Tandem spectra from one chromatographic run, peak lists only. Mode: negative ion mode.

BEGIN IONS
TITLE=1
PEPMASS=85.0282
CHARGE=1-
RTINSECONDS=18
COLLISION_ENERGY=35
53.9953 89
68.9551 261
74.0778 79
85.0284 999
END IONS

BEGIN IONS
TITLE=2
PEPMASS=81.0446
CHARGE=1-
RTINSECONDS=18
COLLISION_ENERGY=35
64.0181 46
65.0133 171
81.0446 999
END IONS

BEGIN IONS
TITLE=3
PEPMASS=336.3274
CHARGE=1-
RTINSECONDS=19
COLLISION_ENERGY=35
57.0026 15
58.0286 50
59.0489 19
99.0582 17
160.8640 18
170.8124 18
267.2933 18
336.3276 999
END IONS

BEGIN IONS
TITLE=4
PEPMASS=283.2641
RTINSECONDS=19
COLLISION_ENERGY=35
283.2644 999
END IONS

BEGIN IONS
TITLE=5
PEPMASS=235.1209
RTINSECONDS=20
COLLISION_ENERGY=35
177.0914 333
190.0994 30
207.1387 37
216.1028 21
217.0867 46
217.1105 45
218.0945 128
220.0980 47
220.1469 20
235.1213 999
END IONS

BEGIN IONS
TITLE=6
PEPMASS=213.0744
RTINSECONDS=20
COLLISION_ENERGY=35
63.9613 93
64.9691 206
65.9685 13
92.0494 28
93.0528 36
136.0428 22
137.0464 17
141.0006 37
142.0042 44
146.0967 10
147.1000 75
148.1124 15
149.1156 120
156.0117 17
157.0154 25
213.0781 999
END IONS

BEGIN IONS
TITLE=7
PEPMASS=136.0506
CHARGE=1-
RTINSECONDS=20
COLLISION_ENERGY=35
53.0213 107
58.9714 139
63.9612 191
65.0134 257
66.0086 127
67.0290 222
74.1075 129
76.9820 143
77.0134 223
77.1034 134
81.0445 186
94.0399 157
94.9105 127
95.0240 160
96.0318 274
106.0400 266
108.0553 129
109.0398 338
118.0400 399
121.0272 124
136.0507 999
END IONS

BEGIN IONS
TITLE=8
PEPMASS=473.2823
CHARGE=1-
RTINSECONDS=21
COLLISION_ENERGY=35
58.9089 5
64.9166 6
196.0140 6
205.1594 73
226.9934 11
255.2225 6
310.8774 6
399.8719 7
416.8423 11
457.2502 41
473.2828 999
END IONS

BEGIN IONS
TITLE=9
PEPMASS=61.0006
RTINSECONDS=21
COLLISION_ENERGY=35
60.9919 999
END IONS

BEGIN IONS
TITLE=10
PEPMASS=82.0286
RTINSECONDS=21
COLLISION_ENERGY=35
50.9447 16
64.0181 57
65.9973 76
66.0086 104
82.0286 999
END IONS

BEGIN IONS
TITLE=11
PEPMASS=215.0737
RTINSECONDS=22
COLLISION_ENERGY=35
65.9571 102
66.9649 213
92.0495 28
93.0528 39
138.0386 27
139.0421 18
142.9965 34
143.9996 50
144.0082 52
147.1000 79
149.1156 138
158.0075 15
159.0109 22
171.0194 10
172.0036 9
215.0738 999
END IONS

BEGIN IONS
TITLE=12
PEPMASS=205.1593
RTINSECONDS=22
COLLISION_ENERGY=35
56.9946 111
59.9841 26
72.9685 9
166.0536 41
189.1277 6
205.1594 999
END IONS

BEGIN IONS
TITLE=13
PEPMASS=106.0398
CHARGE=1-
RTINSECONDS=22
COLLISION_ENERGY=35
64.0181 107
65.0133 142
79.0290 6
106.0399 999
END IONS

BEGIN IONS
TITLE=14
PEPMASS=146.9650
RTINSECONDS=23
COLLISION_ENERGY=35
61.9872 999
65.0133 52
105.0447 72
106.0399 49
120.0556 44
END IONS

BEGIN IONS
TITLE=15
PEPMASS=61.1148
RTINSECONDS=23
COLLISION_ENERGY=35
60.9919 999
END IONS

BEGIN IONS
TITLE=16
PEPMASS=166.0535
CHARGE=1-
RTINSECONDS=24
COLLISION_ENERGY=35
79.9562 458
80.9640 39
166.0536 999
END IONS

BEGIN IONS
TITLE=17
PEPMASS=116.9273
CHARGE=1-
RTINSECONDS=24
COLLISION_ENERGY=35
73.0283 17
90.0086 17
99.9246 204
116.9274 999
END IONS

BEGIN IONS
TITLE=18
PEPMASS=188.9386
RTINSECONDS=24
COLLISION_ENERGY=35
56.9946 931
59.9841 158
106.0399 38
147.0668 52
162.9593 40
188.9388 999
END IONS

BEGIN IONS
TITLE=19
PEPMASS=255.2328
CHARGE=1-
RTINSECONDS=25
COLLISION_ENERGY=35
255.2331 999
END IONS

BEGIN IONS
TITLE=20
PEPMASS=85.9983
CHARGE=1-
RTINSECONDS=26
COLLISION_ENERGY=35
53.9762 27
55.6006 21
66.2408 25
73.5772 24
76.4039 25
76.8571 28
80.4226 23
83.1561 23
85.9984 999
END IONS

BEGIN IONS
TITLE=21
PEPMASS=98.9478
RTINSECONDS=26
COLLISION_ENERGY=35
80.8673 6
82.9529 22
98.9479 999
END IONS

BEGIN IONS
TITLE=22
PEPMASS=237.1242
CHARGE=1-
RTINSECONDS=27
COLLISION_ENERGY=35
50.9593 6
66.0559 6
98.9727 6
150.1279 12
172.0631 8
177.9750 7
193.1341 75
210.0778 13
219.7887 13
219.8008 14
237.1244 999
END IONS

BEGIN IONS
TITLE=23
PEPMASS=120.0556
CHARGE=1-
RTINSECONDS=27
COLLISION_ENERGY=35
55.9262 17
61.9873 39
79.0291 45
92.0243 18
98.9322 18
110.9413 17
120.0557 999
END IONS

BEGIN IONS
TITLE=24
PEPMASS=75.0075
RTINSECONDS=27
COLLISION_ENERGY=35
59.9661 205
70.6258 40
72.9919 41
75.0076 999
END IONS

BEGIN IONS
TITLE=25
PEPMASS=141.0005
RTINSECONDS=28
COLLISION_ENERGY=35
63.9613 536
72.0119 99
74.9926 999
76.9877 101
93.0334 134
100.0800 84
117.1242 98
141.0005 655
END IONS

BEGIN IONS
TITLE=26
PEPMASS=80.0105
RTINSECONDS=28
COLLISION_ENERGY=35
62.2721 791
68.1046 963
74.0485 999
74.1263 907
END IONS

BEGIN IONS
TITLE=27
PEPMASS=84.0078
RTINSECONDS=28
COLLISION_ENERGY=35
54.7923 442
57.0334 999
57.6258 413
60.5015 454
61.6963 553
63.2563 436
67.3679 526
67.7651 449
73.6947 464
76.8565 459
77.1158 482
END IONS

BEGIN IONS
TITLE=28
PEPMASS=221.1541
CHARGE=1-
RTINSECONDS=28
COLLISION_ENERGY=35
56.9946 34
59.9841 8
72.9686 9
76.9892 5
114.9368 8
121.0286 7
121.9638 5
164.0836 11
207.1385 14
221.1544 999
END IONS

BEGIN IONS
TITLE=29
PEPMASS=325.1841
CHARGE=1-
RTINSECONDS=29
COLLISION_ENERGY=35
183.0116 168
184.0191 27
192.1074 10
226.9614 14
246.0659 10
294.7215 10
325.1846 999
END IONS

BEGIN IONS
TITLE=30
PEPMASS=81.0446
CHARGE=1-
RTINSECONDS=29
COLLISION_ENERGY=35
64.0181 52
65.0133 182
81.0446 999
END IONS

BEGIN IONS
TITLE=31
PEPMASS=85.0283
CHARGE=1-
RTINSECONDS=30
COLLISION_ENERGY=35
53.0181 76
58.0266 84
68.9551 163
85.0283 999
END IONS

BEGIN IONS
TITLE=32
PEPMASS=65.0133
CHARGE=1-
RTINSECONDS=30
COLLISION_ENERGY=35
64.0055 19
64.9691 12
65.0133 999
END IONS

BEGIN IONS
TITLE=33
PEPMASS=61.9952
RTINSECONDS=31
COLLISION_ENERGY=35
60.9920 10
61.9872 999
61.9953 508
END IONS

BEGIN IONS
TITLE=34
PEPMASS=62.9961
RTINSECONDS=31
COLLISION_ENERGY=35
60.9920 6
62.9962 999
END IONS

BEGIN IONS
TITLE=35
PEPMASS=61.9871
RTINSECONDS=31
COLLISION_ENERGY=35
60.9920 7
61.9872 999
61.9953 517
END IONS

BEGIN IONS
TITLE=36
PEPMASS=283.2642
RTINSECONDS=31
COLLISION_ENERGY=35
283.2644 999
END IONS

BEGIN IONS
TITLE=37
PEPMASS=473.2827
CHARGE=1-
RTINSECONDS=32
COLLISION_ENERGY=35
64.9869 5
65.0641 5
77.0727 6
106.0263 6
140.1179 5
205.1595 69
210.8044 6
215.7461 29
215.7596 27
219.8153 7
273.7886 8
352.8094 6
416.8412 18
457.2527 37
473.2829 999
END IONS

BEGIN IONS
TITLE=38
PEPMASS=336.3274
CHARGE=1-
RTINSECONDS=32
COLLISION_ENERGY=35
58.0286 43
189.9417 18
200.9151 18
207.1553 17
254.9068 19
281.8844 17
323.8538 18
336.3275 999
END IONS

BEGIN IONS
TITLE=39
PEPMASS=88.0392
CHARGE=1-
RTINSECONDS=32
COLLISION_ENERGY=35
62.8832 214
66.0924 171
67.5574 163
70.6124 172
85.7888 184
88.0393 999
END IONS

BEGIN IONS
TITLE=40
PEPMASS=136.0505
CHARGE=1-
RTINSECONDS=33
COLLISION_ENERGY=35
52.0455 100
57.9648 115
63.9612 243
64.8990 108
65.0133 271
65.9974 153
66.0084 155
67.0290 241
69.0704 132
81.0445 137
94.0399 254
94.9939 124
95.0239 180
96.0317 209
106.0398 301
106.0728 129
109.0396 284
118.0399 391
136.0509 999
END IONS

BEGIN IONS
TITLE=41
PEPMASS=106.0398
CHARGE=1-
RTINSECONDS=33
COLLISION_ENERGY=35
64.0181 111
65.0133 151
79.0291 6
106.0400 999
END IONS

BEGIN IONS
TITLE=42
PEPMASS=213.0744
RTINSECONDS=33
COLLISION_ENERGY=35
63.9613 93
64.9691 202
65.9685 13
66.9650 10
92.0494 29
93.0528 31
136.0429 25
137.0464 18
141.0007 35
142.0043 49
146.0969 8
147.1000 71
148.1124 15
149.1157 107
156.0118 14
157.0153 20
213.0782 999
END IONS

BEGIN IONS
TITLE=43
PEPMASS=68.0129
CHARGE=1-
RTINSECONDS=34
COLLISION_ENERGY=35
50.0024 336
65.9974 18
68.0130 999
END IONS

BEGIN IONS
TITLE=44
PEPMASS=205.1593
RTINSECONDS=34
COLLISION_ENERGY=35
56.9946 136
59.9841 25
72.9685 13
79.9561 7
125.8990 6
166.0535 41
205.1594 999
END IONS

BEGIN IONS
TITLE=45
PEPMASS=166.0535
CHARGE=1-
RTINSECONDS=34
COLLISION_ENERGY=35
79.9562 459
80.9640 38
166.0536 999
END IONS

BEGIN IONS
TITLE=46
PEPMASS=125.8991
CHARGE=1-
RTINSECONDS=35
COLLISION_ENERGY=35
73.0869 24
76.9231 32
115.8519 23
125.8988 999
END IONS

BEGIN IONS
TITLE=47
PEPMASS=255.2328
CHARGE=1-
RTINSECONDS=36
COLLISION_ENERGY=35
255.2331 999
END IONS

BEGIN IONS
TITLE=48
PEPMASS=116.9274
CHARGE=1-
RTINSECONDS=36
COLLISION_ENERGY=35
73.0283 21
90.0086 19
99.9247 195
116.9275 999
END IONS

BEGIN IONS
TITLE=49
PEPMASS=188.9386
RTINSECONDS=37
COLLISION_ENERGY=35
56.9946 969
59.9841 170
147.0669 44
162.9592 45
188.9389 999
END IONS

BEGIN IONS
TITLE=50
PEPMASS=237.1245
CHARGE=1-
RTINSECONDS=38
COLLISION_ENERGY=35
71.9520 5
90.9323 5
117.1175 6
135.1618 6
150.1279 6
152.9379 5
193.1343 63
210.0775 7
226.9523 9
237.1243 999
END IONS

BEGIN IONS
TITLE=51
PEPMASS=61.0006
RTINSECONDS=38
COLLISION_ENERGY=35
60.9919 999
END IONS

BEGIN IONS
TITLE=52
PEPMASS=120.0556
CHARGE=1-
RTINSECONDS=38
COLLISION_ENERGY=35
56.0001 13
61.9871 19
65.0132 27
65.9974 15
79.0289 32
93.0080 14
120.0556 999
END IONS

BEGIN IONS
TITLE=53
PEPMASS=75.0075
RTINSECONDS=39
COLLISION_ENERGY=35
53.6345 31
54.0312 30
55.5160 34
56.8540 40
59.9662 165
62.3786 41
75.0076 999
END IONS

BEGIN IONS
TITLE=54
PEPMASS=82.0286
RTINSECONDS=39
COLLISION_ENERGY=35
64.0181 70
65.9973 90
66.0087 96
66.0166 34
82.0287 999
END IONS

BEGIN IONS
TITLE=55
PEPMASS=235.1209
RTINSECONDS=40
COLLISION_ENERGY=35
177.0914 327
190.0993 14
203.0708 19
207.1389 35
216.1023 19
217.0866 39
217.1105 54
218.0945 142
220.0975 56
220.1465 19
235.1213 999
END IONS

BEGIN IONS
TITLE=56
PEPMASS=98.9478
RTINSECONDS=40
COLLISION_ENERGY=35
77.1092 7
82.9529 23
98.9479 999
END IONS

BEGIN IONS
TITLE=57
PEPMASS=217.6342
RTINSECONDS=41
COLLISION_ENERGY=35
53.3984 836
90.5250 819
97.7083 999
104.5144 936
108.7853 834
117.4009 919
200.5129 896
END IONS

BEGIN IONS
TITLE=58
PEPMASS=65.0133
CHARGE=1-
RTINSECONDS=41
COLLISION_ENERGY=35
64.0055 36
64.9690 15
65.0133 999
END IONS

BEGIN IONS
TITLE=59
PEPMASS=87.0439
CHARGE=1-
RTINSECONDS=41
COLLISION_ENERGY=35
54.8417 33
64.8846 51
70.5259 41
70.5341 36
73.6024 40
73.6566 36
80.8420 35
87.0439 999
END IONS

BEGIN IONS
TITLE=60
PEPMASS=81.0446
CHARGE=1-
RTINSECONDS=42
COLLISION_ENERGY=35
64.0181 58
65.0133 190
81.0446 999
END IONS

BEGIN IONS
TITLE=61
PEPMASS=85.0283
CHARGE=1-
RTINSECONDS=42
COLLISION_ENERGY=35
68.9552 109
85.0283 999
END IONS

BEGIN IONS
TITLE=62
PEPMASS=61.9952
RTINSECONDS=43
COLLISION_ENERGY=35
60.9919 10
61.9872 999
61.9953 552
END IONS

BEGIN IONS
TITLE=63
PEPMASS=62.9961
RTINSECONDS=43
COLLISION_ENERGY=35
62.9962 999
END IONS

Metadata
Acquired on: Q Exactive
Sample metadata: method: HILIC negative mode DDA; setting: Puget Sound seawater, 8 m depth, summer; material: marine particulate matter on filter; dose: 90 nM; latitude and longitude as deposited: 48.15 N, 123.01 W; time: 6 hours; treatment: 13C7,15N-labelled homarine
Title: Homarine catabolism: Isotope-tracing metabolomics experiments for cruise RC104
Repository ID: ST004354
